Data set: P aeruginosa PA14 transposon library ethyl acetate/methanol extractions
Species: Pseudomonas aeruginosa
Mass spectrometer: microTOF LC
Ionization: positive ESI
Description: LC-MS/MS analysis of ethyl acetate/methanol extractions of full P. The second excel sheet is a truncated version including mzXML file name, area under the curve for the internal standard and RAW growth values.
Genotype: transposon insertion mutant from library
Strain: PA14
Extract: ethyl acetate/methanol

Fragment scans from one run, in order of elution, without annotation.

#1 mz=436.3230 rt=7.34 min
strong (>30%): 436.322
medium (5-30%): 380.259
weak (<5%): 204.760 269.236 324.207 351.201 364.227 365.243 377.142 381.279 404.302 406.279 420.292 421.292

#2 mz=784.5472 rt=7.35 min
strong (>30%): 122.096
medium (5-30%): 123.097 124.088 184.086 226.957 379.908 449.809 495.272 496.276
weak (<5%): 195.001 551.326 608.386 663.413 686.467 726.497

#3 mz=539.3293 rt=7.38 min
strong (>30%): 497.277
medium (5-30%): 108.086 235.046 253.056 258.141 286.198 441.217 442.228 466.206 498.279 498.393 499.285 537.385 539.335
weak (<5%): 272.204 274.143 308.115 369.201 385.169 410.362 448.351 459.227

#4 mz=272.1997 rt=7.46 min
strong (>30%): 159.069 172.081 272.201
medium (5-30%): 102.044 130.070 175.062 176.072 177.037 180.849 184.076 186.051 188.068 198.093 214.091 228.111 260.163 270.184

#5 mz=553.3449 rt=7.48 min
strong (>30%): 497.275 550.629 551.629
medium (5-30%): 109.109 119.088 220.189 244.191 258.161 298.352 299.338 314.241 327.335 338.218 351.248 441.225 498.279 499.280 513.304 550.471 551.247 551.407

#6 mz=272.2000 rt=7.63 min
strong (>30%): 270.190 272.202
medium (5-30%): 118.914 130.062 147.068 159.071 172.074 173.081 175.066 184.072 185.084 186.055 229.170
weak (<5%): 171.980

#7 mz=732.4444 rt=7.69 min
strong (>30%): 526.272 732.440
medium (5-30%): 240.140 258.149 320.101 338.113 427.177 470.211 527.275 620.308 676.375
weak (<5%): 159.088 259.147 288.197 339.124 346.227 363.176 426.174 459.264 488.216 508.265 528.266

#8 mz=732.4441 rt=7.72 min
strong (>30%): 526.274 732.443
medium (5-30%): 258.150 338.116 426.182 470.214 527.276 528.273 676.381 677.386
weak (<5%): 159.066 240.142 320.103 347.143 370.116 403.198 452.194 460.277 471.214 508.265 620.315 678.388

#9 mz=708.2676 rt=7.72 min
strong (>30%): 667.241 668.244 669.233
medium (5-30%): 223.052 253.083 301.022 315.067 317.037 333.055 343.058 383.095 385.077 415.111 433.118 651.210 652.198 653.203 670.239 671.218 685.250
weak (<5%): 279.113 612.174

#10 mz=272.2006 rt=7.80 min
strong (>30%): 184.077 272.197
medium (5-30%): 146.054 147.068 159.069 168.082 172.082 175.061 185.089 186.058 187.063 198.083 204.057 270.179

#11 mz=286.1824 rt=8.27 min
strong (>30%): 175.059 186.058 286.182
medium (5-30%): 130.070 146.060 147.070 158.069 159.067 160.054 174.056 187.064 188.073 189.075 198.090 199.054 200.063 202.106 216.105 226.122
weak (<5%): 162.056 184.072 201.073
